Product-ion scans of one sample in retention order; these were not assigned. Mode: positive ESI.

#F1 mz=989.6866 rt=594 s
117.0927=5
621.4240=5
622.4070=4
679.4631=7
795.5596=7
911.6293=4
960.1469=8
960.6631=6
969.6716=6
986.1964=7
986.7296=8
987.2212=10
987.7097=24
989.6874=100

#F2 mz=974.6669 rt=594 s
233.1756=8
337.1042=9
389.2579=7
419.0902=7
475.2885=7
505.3448=8
679.4626=13
952.6700=10
970.6148=7
971.1852=9
971.6763=14
972.1878=11
972.6876=20
974.6652=100

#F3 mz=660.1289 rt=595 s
175.1334=19
286.8587=16
331.2124=16
408.2596=20
447.2923=19
505.3329=16
563.3679=15
621.4199=16
657.1050=36
657.3641=18
657.4368=100
657.7740=58
658.1147=64
658.4406=33

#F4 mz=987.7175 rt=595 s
87.0429=15
117.0900=19
175.1350=12
186.1188=12
195.1588=11
337.1053=12
387.2311=13
563.3671=15
679.4618=11
784.5338=12
853.5876=12
961.6516=10
986.1891=25
987.7093=100

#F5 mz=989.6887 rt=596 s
117.0927=4
371.2430=2
389.2637=4
563.3796=3
679.4551=3
680.4629=3
737.4962=3
795.5557=2
853.5781=2
986.1907=5
986.6993=3
987.2081=17
987.7131=14
989.6884=100

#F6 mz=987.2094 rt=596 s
81.0312=14
87.0447=22
117.0927=31
175.1313=18
337.1057=14
447.2957=13
505.3352=11
563.3958=13
679.4643=17
737.4953=18
738.5162=19
795.5471=12
912.6505=11
987.2101=100

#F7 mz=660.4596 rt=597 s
99.0807=54
117.0906=73
175.1336=45
215.1447=32
247.8305=31
248.1657=23
267.1772=29
409.2682=26
447.2898=27
505.3284=26
621.4205=26
657.4431=91
657.7758=100
658.1089=65

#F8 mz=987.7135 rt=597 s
331.2162=27
371.2449=20
389.2520=30
447.2892=39
563.3898=31
621.4191=44
679.4577=48
737.4913=21
795.5432=24
854.5927=21
983.7205=22
984.7494=23
986.1942=32
987.7119=100

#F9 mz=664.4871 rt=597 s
81.0316=49
99.0798=53
117.0900=100
157.1023=45
175.1336=55
233.1811=41
267.1747=42
286.8629=40
380.2495=41
389.2523=56
438.2919=44
447.2884=82
505.3329=72
621.4211=49

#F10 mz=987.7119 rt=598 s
117.0895=15
175.1294=16
389.2515=15
447.2965=22
505.3289=18
621.4257=24
679.4608=28
737.5089=14
795.5488=18
853.5865=23
911.6267=14
985.2397=15
986.1900=20
987.7222=100

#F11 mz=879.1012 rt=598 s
337.1027=8
342.9262=4
365.1375=5
612.9061=5
667.7955=6
790.7755=5
853.5952=5
856.1046=11
856.6041=4
857.1071=4
876.1217=24
876.6238=15
877.1236=10
879.0989=100

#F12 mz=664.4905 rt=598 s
81.0305=57
99.0807=47
117.0898=100
175.1339=56
186.1262=61
215.1454=53
247.8313=72
267.1826=66
438.2873=57
447.2963=74
505.3337=59
525.3546=49
563.3790=84
621.4184=72

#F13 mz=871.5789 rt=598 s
157.1221=9
273.1677=9
459.2177=11
460.2216=11
533.2562=48
534.2647=21
559.5060=10
592.2713=50
593.2730=100
594.2832=26
595.2818=9
868.2775=12
868.9424=9
871.5690=72

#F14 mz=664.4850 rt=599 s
87.0444=52
99.0810=65
117.0912=100
157.1202=53
186.1241=51
215.1466=61
247.8292=53
267.1803=84
273.1875=47
389.2544=51
438.7918=48
447.2933=47
467.8111=49
563.3757=51

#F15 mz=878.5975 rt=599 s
99.0798=5
135.0986=4
157.1218=9
206.1404=5
337.1056=4
353.2293=5
728.5067=4
855.5875=13
856.0948=10
874.6093=12
875.1060=4
876.1130=19
876.6267=19
878.5997=100

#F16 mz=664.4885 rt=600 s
81.0316=62
99.0805=64
117.0898=76
215.1448=62
247.8309=73
267.1774=67
305.8725=89
389.2515=58
409.2678=87
447.2920=100
467.3076=67
505.3378=66
563.3777=70
621.4194=66

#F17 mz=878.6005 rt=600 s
117.0907=4
157.1234=14
317.2000=4
370.2344=4
438.2941=4
525.3295=4
826.5982=5
843.5763=5
857.0740=4
874.6130=11
876.1233=20
876.6194=39
877.0308=5
878.5977=100

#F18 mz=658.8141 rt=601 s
81.0307=100
99.0798=59
117.0908=85
157.1218=60
186.1233=63
215.1484=50
247.8326=68
248.1712=54
267.1753=69
389.2526=64
438.2889=74
447.2930=93
563.3743=83
621.4144=51

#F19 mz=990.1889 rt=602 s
87.0444=2
117.0903=2
621.4095=2
679.4562=2
737.5001=3
795.5438=2
853.5839=3
986.1832=3
986.6857=3
987.2073=12
987.7108=15
988.2097=8
988.6631=17
990.1885=100

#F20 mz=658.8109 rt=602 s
87.0430=50
117.0901=100
175.1324=56
247.8317=91
267.1806=78
273.1873=55
389.2497=64
409.2660=96
438.2913=69
447.2919=67
467.3077=50
496.3348=48
505.3380=61
525.3468=58

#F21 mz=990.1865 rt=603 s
87.0439=2
447.2921=1
563.3772=2
621.4173=2
679.4579=3
737.5020=2
911.6265=2
986.1781=3
986.6841=3
987.2009=9
987.7045=10
988.2140=6
988.6585=18
990.1859=100

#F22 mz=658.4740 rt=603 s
99.0798=61
117.0924=75
175.1322=78
215.1493=54
244.1638=55
247.8298=100
267.1769=81
273.1866=62
389.2529=68
409.2676=88
438.2920=94
447.2915=67
467.3086=65
505.3352=87

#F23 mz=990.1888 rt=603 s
87.0436=2
117.0901=2
505.3357=2
621.4160=2
679.4592=2
737.5023=2
795.5497=2
986.1882=4
986.6857=4
987.2056=15
987.7106=16
988.2119=10
988.6614=18
990.1893=100

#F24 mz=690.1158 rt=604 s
117.0908=16
270.8877=14
667.4525=91
667.7907=100
668.1202=85
668.4586=42
668.7910=28
686.4450=67
686.8038=43
687.1413=57
687.4727=27
687.5071=26
687.5736=15
688.1493=16

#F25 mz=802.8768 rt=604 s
87.0458=15
99.0790=14
203.1306=12
233.1735=12
337.1099=14
357.1341=11
538.8428=11
667.7800=14
737.4912=11
760.5331=12
800.5457=36
800.8871=69
801.2233=66
802.8775=100

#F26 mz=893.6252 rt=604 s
87.0447=15
117.0928=10
175.1319=9
215.1427=11
337.1083=8
539.2019=10
539.2499=13
668.1212=14
777.5204=10
836.8367=8
841.5829=10
891.1320=13
891.6472=29
893.6153=100

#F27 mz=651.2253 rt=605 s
108.0855=6
117.0927=4
137.1087=5
166.1274=3
233.1755=3
337.1052=100
338.1087=21
647.7738=2
648.1140=10
648.4453=9
648.7808=7
649.1161=2
649.4197=2
649.4528=4

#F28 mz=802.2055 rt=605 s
87.0442=28
267.1707=15
338.1140=16
668.1384=20
694.8410=18
745.5208=16
783.5262=16
799.4907=20
799.5694=32
799.9115=20
800.0407=18
800.5443=31
800.6213=20
802.2115=100

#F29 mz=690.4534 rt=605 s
99.0776=12
643.4387=12
667.4558=96
667.7919=100
668.1248=90
668.4580=28
668.7867=29
669.1318=15
686.4572=30
686.8167=67
687.1294=57
687.4628=57
687.8112=15
690.4468=21

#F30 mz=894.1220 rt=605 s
81.0343=7
87.0477=8
206.1389=7
215.1676=11
539.2534=10
583.3957=9
641.4266=8
668.1271=8
853.5999=8
889.6112=8
890.2725=9
891.1436=14
891.6470=20
894.1199=100

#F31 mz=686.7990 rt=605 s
101.0971=9
261.1323=9
437.2860=10
496.3358=10
667.4550=48
667.7866=85
668.1297=26
668.4613=15
679.4736=9
683.4526=15
683.9378=10
684.4612=10
684.7972=10
686.8001=100

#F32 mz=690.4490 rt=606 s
351.9119=10
526.3588=10
667.4519=100
667.7895=95
668.1211=74
668.4609=27
668.7894=12
686.4266=11
686.7050=10
686.7963=46
687.1397=69
687.4670=39
688.4261=11
690.4419=17

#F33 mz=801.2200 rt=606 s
87.0448=100
157.1212=42
200.1243=58
229.1319=35
345.7278=30
371.2453=30
394.7321=28
423.2625=48
475.2931=33
797.5491=32
798.9156=43
799.2266=30
799.5721=30
801.2249=60

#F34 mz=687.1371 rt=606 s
87.0458=9
117.0900=11
186.1249=11
343.9016=8
379.2399=7
666.7731=7
667.4509=47
667.7917=48
668.1261=25
668.4579=10
684.4623=15
685.1518=8
685.4354=100
687.1396=99

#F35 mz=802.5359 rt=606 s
81.0314=18
87.0440=28
203.1284=13
338.1065=9
465.3111=9
668.4669=13
744.1750=10
766.4868=10
783.8741=14
798.8744=8
799.2314=10
800.5450=21
800.8885=46
802.5433=100

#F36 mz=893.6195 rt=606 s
87.0427=17
99.0802=7
117.0921=7
157.1244=7
233.1772=11
337.1030=6
364.9150=6
453.2948=7
525.3492=7
872.5897=6
873.0931=7
891.1590=15
891.6334=24
893.6243=100

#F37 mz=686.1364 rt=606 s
115.0752=11
117.0931=12
175.1334=11
247.8304=12
248.1666=12
305.1934=12
496.8381=13
667.4545=44
667.7902=41
668.1213=26
683.5035=11
683.8174=11
684.4641=28
686.1312=100

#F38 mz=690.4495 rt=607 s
190.9025=11
365.1339=12
663.9327=11
667.4548=63
667.7455=14
667.7957=100
668.1186=38
668.4628=36
686.4589=20
686.8066=87
687.1393=95
687.4690=60
687.8121=46
688.1496=14

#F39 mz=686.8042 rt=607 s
87.0447=17
117.0897=14
286.8587=12
325.2323=8
447.2939=9
636.6106=10
667.4557=37
667.7874=45
668.1273=34
679.4620=10
684.4931=12
684.8066=10
684.9453=9
686.8000=100

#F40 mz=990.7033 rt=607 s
99.0795=3
505.3354=3
563.3806=3
679.4675=6
795.5486=4
966.1579=3
986.1788=4
986.6792=4
987.2071=19
987.7108=20
988.2098=13
988.6632=27
989.1646=31
990.6911=100

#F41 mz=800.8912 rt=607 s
87.0446=45
115.0730=18
117.0906=16
157.1244=25
177.1259=17
332.2336=17
337.1028=15
362.2790=16
568.8848=16
779.9996=17
783.8619=30
798.9049=26
799.2313=26
800.8892=100

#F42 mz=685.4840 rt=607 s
186.1251=49
215.1525=34
233.1578=28
325.2204=34
667.4476=100
667.7919=87
668.1291=62
679.4757=57
679.8070=41
682.1290=38
683.3696=36
683.4509=31
683.4974=49
683.6755=31

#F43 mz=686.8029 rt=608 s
81.0308=11
99.0813=7
117.0915=10
186.1234=12
267.1718=7
667.4572=24
667.7861=25
668.1301=7
679.4603=8
683.4457=6
684.4572=7
684.8281=7
685.1556=7
686.8010=100

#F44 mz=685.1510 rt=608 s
99.0814=33
117.0905=66
157.1171=47
246.1794=36
247.8283=40
325.2175=33
366.1472=35
376.7292=32
389.2495=38
438.2957=32
667.4506=100
679.4614=37
683.4548=37
685.1420=44

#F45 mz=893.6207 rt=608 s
87.0456=8
99.0814=7
157.1229=5
200.1197=8
233.1750=8
337.0994=5
783.8879=5
815.0429=8
841.5844=5
841.9142=5
890.6172=11
891.1367=23
891.6351=8
893.6210=100

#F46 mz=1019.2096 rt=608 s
115.0747=9
117.0921=8
851.5704=8
988.6706=10
989.6521=8
989.6857=8
990.1979=11
990.6882=14
1015.2045=10
1016.2244=22
1016.7350=11
1017.2438=8
1017.6977=54
1019.2061=100

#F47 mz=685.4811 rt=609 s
117.0904=35
233.1754=41
244.1631=37
272.1754=34
302.1998=46
371.2400=39
429.2889=48
563.3751=42
621.4116=51
667.4532=54
667.7819=100
668.1285=34
679.4720=35
683.4600=35

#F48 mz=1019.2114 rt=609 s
291.2159=5
337.1012=6
679.4709=5
913.5754=5
989.6776=12
990.1757=5
990.7001=8
1015.2301=13
1015.6970=15
1016.2150=14
1016.7263=18
1017.2321=19
1017.7010=61
1019.2079=100

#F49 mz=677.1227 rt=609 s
87.0434=3
117.0916=6
235.1604=2
337.1042=55
338.1094=4
365.1348=100
366.1396=19
496.3395=3
573.3597=3
631.4050=3
663.4572=2
673.4580=3
675.4609=6
677.1251=15

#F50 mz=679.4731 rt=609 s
81.0315=2
337.1017=43
337.2392=2
338.1063=14
365.1349=100
366.1368=24
367.1428=3
409.2711=3
675.9530=3
676.4549=5
676.7889=10
677.1155=14
677.4075=14
677.7944=5

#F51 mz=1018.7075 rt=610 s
87.0449=5
115.0761=4
969.6703=4
989.6815=5
990.1898=7
990.6830=6
995.6855=8
1015.2188=12
1015.6633=4
1015.7219=16
1016.2290=22
1016.6337=6
1016.7297=19
1018.7065=100

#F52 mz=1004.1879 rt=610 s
117.0905=10
175.1336=11
337.1054=52
365.1255=7
505.3349=9
621.4208=12
686.4296=7
707.4531=8
1000.7612=10
1001.1865=10
1001.6998=19
1002.2052=8
1002.6871=17
1004.1876=100

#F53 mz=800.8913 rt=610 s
81.0320=46
81.0717=45
87.0442=100
117.0891=51
200.1205=49
203.1277=83
302.2116=44
337.1023=49
475.2857=45
783.5283=53
783.8678=60
797.5402=48
797.6296=48
798.8894=94

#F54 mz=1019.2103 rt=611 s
81.0307=3
87.0445=6
175.1329=5
795.5460=3
989.6859=5
990.7115=3
1015.2131=13
1015.7068=14
1016.0061=3
1016.2316=27
1016.7303=28
1017.2309=15
1017.6937=47
1019.2141=100

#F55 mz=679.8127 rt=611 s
81.0304=5
87.0450=3
99.0807=5
115.0732=4
273.1906=4
337.1049=47
338.1106=12
365.1370=100
366.1399=22
389.2526=4
676.7874=15
677.1209=17
677.4130=20
677.8001=5

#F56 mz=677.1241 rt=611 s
81.0320=3
115.0733=2
117.0902=3
186.1266=3
337.1040=48
338.1091=9
365.1375=100
366.1403=15
438.2944=3
632.3993=2
673.4485=2
675.1284=3
675.4665=6
677.1210=18

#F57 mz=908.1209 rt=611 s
175.1354=9
337.1042=10
395.2833=8
738.5873=8
862.5474=8
863.5579=9
883.2145=9
884.6146=9
903.6375=23
904.6306=9
905.1486=48
905.6328=42
906.1470=14
908.1192=100

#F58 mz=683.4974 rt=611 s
87.0447=36
115.0742=21
117.0910=42
175.1327=22
186.1267=21
233.1737=23
302.2073=23
337.1063=28
338.1106=37
365.1384=89
366.1413=100
367.1420=24
563.3820=22
680.4661=36

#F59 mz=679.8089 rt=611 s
87.0463=4
117.0910=8
233.1764=4
247.8329=4
302.2106=5
337.1045=40
338.1071=15
365.1365=100
366.1381=21
676.7888=15
677.1202=19
677.4056=20
677.4558=16
677.8068=6

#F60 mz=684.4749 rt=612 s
81.0308=68
117.0909=90
186.1232=79
233.1750=100
247.8341=66
267.1786=73
305.8768=87
325.2258=87
389.2518=75
438.2889=66
563.3785=83
621.4189=92
679.4616=67
684.4749=66

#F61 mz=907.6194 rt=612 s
99.0789=9
365.1391=8
467.8136=5
738.5688=8
873.0867=6
884.6321=5
885.1341=5
903.1345=11
903.6467=18
904.1273=10
904.6356=11
905.1473=37
905.6441=36
907.6218=100

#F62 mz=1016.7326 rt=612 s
87.0444=100
117.0906=34
389.2564=18
505.3338=35
621.4200=31
737.4894=19
796.5424=22
911.6566=26
995.1752=26
1013.2485=18
1014.2291=28
1015.0712=20
1015.2197=67
1016.7339=82

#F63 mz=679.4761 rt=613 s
117.0899=10
157.1047=6
175.1339=5
337.1049=55
338.1134=11
365.1358=100
366.1404=33
380.2500=5
409.2687=5
438.2883=6
676.7885=17
677.1183=22
677.4172=19
677.4492=22

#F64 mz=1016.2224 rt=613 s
87.0433=38
563.3846=21
591.3839=19
621.4187=36
679.4751=20
680.4672=22
795.5542=35
853.5916=26
911.6281=28
995.6780=25
1012.7160=26
1013.7471=37
1014.2579=22
1016.2277=100

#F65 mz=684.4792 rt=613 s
87.0447=98
117.0903=82
175.1341=83
215.1445=56
247.8295=66
267.1777=85
302.2119=55
325.2163=54
409.2679=73
447.2900=93
467.3060=76
505.3331=67
679.4673=82
684.4711=100

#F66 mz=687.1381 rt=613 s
99.0808=3
117.0906=4
186.1245=4
215.1438=3
233.1731=3
244.1680=3
267.1787=3
305.8747=2
325.2219=3
679.4622=4
685.1491=5
685.4385=12
685.4754=9
687.1382=100

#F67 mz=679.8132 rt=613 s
87.0436=5
117.0903=9
215.1464=5
273.1894=5
337.1054=62
338.1065=10
365.1355=100
366.1390=21
505.3369=6
563.3769=5
676.7879=15
677.1208=10
677.4070=20
677.4518=11

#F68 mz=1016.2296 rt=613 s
81.0310=16
87.0438=40
337.0984=13
563.3777=14
621.4167=12
795.5369=13
988.6624=12
994.6773=14
995.1837=17
995.6846=12
996.1915=16
1013.2227=18
1014.2424=17
1016.2247=100

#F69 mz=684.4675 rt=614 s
81.0317=58
99.0800=57
117.0924=89
186.1256=82
267.1781=74
366.1418=57
438.2911=57
447.2949=86
496.3315=56
505.3351=84
563.3687=54
621.4191=71
679.4670=100
684.4675=79

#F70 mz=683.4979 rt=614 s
81.0318=57
117.0902=100
233.1709=56
247.8291=43
267.1764=48
273.1847=59
337.1024=52
338.1077=49
365.1356=87
366.1386=100
447.2909=50
525.3507=52
563.3791=61
679.4622=63

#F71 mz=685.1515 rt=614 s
81.0315=69
117.0907=68
247.8306=52
305.8726=55
389.2526=50
409.2637=49
438.2864=44
447.2913=69
467.3125=57
496.3332=51
505.3384=70
621.4105=68
679.4573=93
685.1581=100

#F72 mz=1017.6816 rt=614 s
87.0442=11
117.0885=8
563.3719=5
621.4130=8
622.4182=5
679.4594=10
680.4609=6
737.4984=11
911.6227=4
994.6727=8
995.1680=9
1015.2094=21
1015.7080=19
1017.6844=100

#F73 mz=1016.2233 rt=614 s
87.0436=45
117.0904=26
505.3397=16
621.4216=22
679.4646=16
737.5058=31
795.5324=21
796.5554=22
853.5910=23
969.6646=22
1012.7291=19
1013.7380=20
1014.2448=22
1016.2256=100

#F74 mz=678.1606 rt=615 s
81.0311=8
87.0427=5
99.0810=7
117.0922=5
157.1212=6
175.1334=8
247.8311=7
305.8721=5
337.1029=53
338.1074=12
365.1352=100
366.1371=19
438.2884=6
438.7859=6

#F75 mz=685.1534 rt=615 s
81.0307=42
87.0442=59
117.0913=76
175.1339=62
325.2188=51
389.2500=46
438.2866=76
447.2961=49
496.3312=43
505.3366=68
563.3741=44
621.4149=61
679.4599=85
685.1507=100

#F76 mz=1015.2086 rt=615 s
81.0316=27
87.0448=47
117.0936=29
157.1238=19
505.3338=27
621.4182=21
679.4633=28
737.4995=44
738.5033=21
795.5425=31
994.6799=37
995.1805=31
995.6935=23
1015.2062=100

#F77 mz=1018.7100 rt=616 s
87.0433=2
99.0795=2
563.3826=2
621.4210=3
679.4623=2
737.4965=2
795.5460=2
853.5858=2
994.6751=2
1015.2041=5
1015.7126=7
1016.2304=14
1016.7319=14
1018.7064=100

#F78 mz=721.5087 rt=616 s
439.2022=5
495.2646=7
496.2685=3
551.3290=4
607.3923=5
608.3956=3
663.4598=12
664.4595=4
675.4941=4
685.3535=4
685.4376=100
686.4377=12
719.4888=3
721.5146=14

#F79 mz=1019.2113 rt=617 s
87.0441=2
117.0920=1
563.3769=2
621.4209=2
679.4548=2
737.5052=2
795.5486=3
1015.2081=3
1015.7065=5
1016.2304=10
1016.7297=13
1017.2350=9
1017.6882=22
1019.2105=100

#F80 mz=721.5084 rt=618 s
327.0759=3
383.1400=3
439.2028=5
440.2091=3
495.2635=10
496.2729=3
551.3284=7
552.3345=4
607.3940=4
663.4553=16
664.4581=5
685.4360=100
686.4410=13
721.5087=14

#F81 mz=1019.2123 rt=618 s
87.0445=3
447.2926=2
563.3781=2
621.4212=2
679.4644=3
796.5503=2
853.5862=2
1015.2004=3
1015.7078=4
1016.2229=14
1016.7277=12
1017.2293=6
1017.6848=17
1019.2097=100

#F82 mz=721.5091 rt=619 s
327.0772=3
365.1324=2
383.1432=4
439.2045=6
495.2649=5
551.3309=5
607.3886=4
663.4550=14
664.4525=7
685.2930=2
685.4365=100
686.4377=13
719.4937=2
721.5084=19

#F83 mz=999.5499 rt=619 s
117.0885=1
337.1043=100
338.1079=18
339.1119=3
685.4367=17
686.4385=8
687.1435=1
687.4526=2
999.5499=3

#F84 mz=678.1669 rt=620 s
117.0908=16
247.8311=13
267.1784=15
337.1050=52
365.1357=100
366.1404=19
438.2887=19
439.2060=17
447.2913=14
495.2623=28
551.3285=15
607.3910=22
663.4544=45
664.4569=16

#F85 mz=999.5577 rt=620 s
324.1103=1
334.2954=1
337.1045=100
337.1938=1
338.0439=1
338.1079=20
339.1096=3
685.4329=18
686.3041=1
686.4390=8
687.4445=3
995.6544=2
996.3524=1
996.6733=1

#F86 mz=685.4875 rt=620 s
99.0802=56
117.0924=60
186.1236=61
233.1732=52
244.1661=50
247.8301=75
267.1772=69
305.8748=87
389.2454=48
447.2953=52
467.3109=55
505.3358=65
621.4150=56
679.4647=100

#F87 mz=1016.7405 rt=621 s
87.0448=10
117.0925=13
447.2970=16
505.3347=14
563.3786=11
621.4138=13
679.4495=14
737.4977=16
795.5440=18
853.5870=15
1013.7388=11
1014.2545=13
1015.2129=20
1016.7330=100

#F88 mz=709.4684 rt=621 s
337.1093=8
365.1350=100
366.1387=36
686.8002=34
687.1360=59
687.4658=47
687.8068=24
688.1281=9
705.8161=14
706.1523=23
706.4835=24
706.8116=14
707.1549=6
707.4628=7

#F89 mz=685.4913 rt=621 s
99.0799=68
117.0913=84
157.1226=56
175.1329=52
247.8298=61
267.1770=63
273.1870=58
305.8737=61
325.2207=58
389.2503=58
447.2937=59
563.3740=50
621.4193=75
679.4650=100

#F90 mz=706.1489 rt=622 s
215.1474=6
337.1073=8
365.1361=100
366.1387=24
551.3267=5
623.4493=5
686.8057=68
687.1383=18
687.4788=33
687.8091=9
703.8326=7
704.1517=6
704.4836=12
706.1500=32

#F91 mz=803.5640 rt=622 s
81.0272=6
87.0453=10
117.0923=6
380.2448=10
383.2641=6
505.3326=7
687.4717=7
800.5276=8
800.6056=6
800.8878=13
801.2343=45
801.5696=31
801.9054=24
803.5596=100

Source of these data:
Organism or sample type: Homo sapiens
Acquired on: maXis
Material: feces
Dataset: Danone fermentation study
Keywords: fecal, fermentation, fermented foods
MassIVE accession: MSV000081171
